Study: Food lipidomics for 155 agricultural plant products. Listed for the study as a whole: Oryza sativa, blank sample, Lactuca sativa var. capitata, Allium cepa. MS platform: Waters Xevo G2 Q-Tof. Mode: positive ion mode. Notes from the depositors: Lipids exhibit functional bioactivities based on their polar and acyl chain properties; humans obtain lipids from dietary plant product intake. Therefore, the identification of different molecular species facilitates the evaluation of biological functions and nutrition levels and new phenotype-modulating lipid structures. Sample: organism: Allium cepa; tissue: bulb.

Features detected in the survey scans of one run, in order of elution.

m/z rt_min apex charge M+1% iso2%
149.933 10.41 1.1e3 - - -
149.027 10.41 8.5e2 - - -
986.900 10.41 6.0e2 1 79 -
139.119 10.41 3.8e2 - - -
419.316 10.42 2.8e2 - - -
960.901 10.42 7.3e2 - - -
167.035 10.42 7.0e2 - - -
207.157 10.42 2.9e2 - - -
690.507 10.42 3.9e2 - - -
693.453 10.43 4.8e2 - - -
832.889 10.44 6.8e2 - - -
118.086 10.44 4.7e2 - - -
171.152 10.44 3.4e2 - - -
689.493 10.45 4.2e2 - - -
219.175 10.45 3.6e2 - - -
716.520 10.45 3.2e2 - - -
241.201 10.45 4.2e2 - - -
279.161 10.46 4.4e2 - - -
199.171 10.46 2.9e2 - - -
169.132 10.47 8.2e2 - - -
241.206 10.48 5.1e2 - - -
219.172 10.48 3.4e2 - - -
693.440 10.48 2.9e2 - - -
118.088 10.48 4.2e2 - - -
688.489 10.50 4.6e2 - - -
427.382 10.50 4.2e2 - - -
1167.043 10.50 2.8e2 - - -
130.052 10.51 4.9e2 - - -
710.473 10.51 3.4e2 - - -
688.481 10.52 5.5e2 1 63 39
392.283 10.52 4.7e2 - - -
279.157 10.52 4.2e2 - - -
171.146 10.52 3.2e2 - - -
712.499 10.53 2.8e2 - - -
207.161 10.53 6.1e2 - - -
1012.918 10.53 4.7e2 1 64 -
129.105 10.53 3.5e2 - - -
1209.102 10.54 6.5e2 1 76 -
1167.085 10.54 4.5e2 - - -
279.161 10.54 3.2e2 - - -
1012.932 10.55 6.2e2 - - -
1167.110 10.55 3.6e2 - - -
1215.946 10.55 6.8e2 - - -
1214.911 10.56 8.5e2 - - -
190.961 10.56 7.2e2 - - -
171.149 10.56 4.1e2 - - -
690.515 10.56 3.3e2 - - -
129.102 10.56 5.6e2 - - -
1210.101 10.57 3.0e2 - - -
1216.970 10.57 2.9e2 - - -
690.498 10.57 3.2e2 - - -
1169.074 10.57 2.9e2 - - -
149.024 10.58 9.2e2 - - -
1217.933 10.58 7.3e2 - - -
338.345 10.58 6.0e2 - - -
392.289 10.58 5.4e2 - - -
688.453 10.58 3.9e2 - - -
111.092 10.58 3.6e2 - - -
167.037 10.58 2.9e2 - - -
782.561 10.59 6.1e2 - - -
1012.945 10.59 4.8e2 - - -
1166.103 10.59 6.2e2 1 74 -
241.200 10.59 4.2e2 - - -
936.886 10.59 3.6e2 - - -
1167.070 10.60 6.4e2 - - -
279.158 10.60 3.4e2 - - -
1216.875 10.60 3.6e2 - - -
1216.940 10.62 7.1e2 - - -
690.514 10.62 4.9e2 - - -
171.146 10.62 3.0e2 - - -
693.440 10.63 3.6e2 - - -
279.160 10.64 5.3e2 - - -
188.963 10.64 6.0e2 - - -
691.496 10.64 3.2e2 - - -
695.447 10.65 5.0e2 - - -
171.152 10.65 4.3e2 - - -
188.959 10.66 9.4e2 - - -
936.898 10.66 3.4e2 1 60 -
758.581 10.66 3.2e2 - - -
690.508 10.69 4.5e2 - - -
1130.073 10.69 6.4e2 1 22 -
979.872 10.70 7.1e2 - - -
392.291 10.70 3.4e2 - - -
338.338 10.71 4.0e2 - - -
190.958 10.71 9.7e2 - - -
693.426 10.71 5.2e2 - - -
171.150 10.71 3.9e2 - - -
1169.095 10.71 3.8e2 - - -
978.858 10.72 1.1e3 - - -
980.862 10.72 3.8e2 - - -
936.884 10.72 3.5e2 - - -
1217.963 10.72 8.7e2 - - -
980.883 10.72 2.8e2 - - -
758.553 10.73 7.0e2 - - -
690.503 10.73 4.5e2 - - -
169.129 10.73 4.0e2 - - -
573.481 10.74 3.0e2 - - -
392.285 10.74 4.0e2 - - -
1219.924 10.74 3.3e2 - - -
1218.907 10.75 5.1e2 - - -
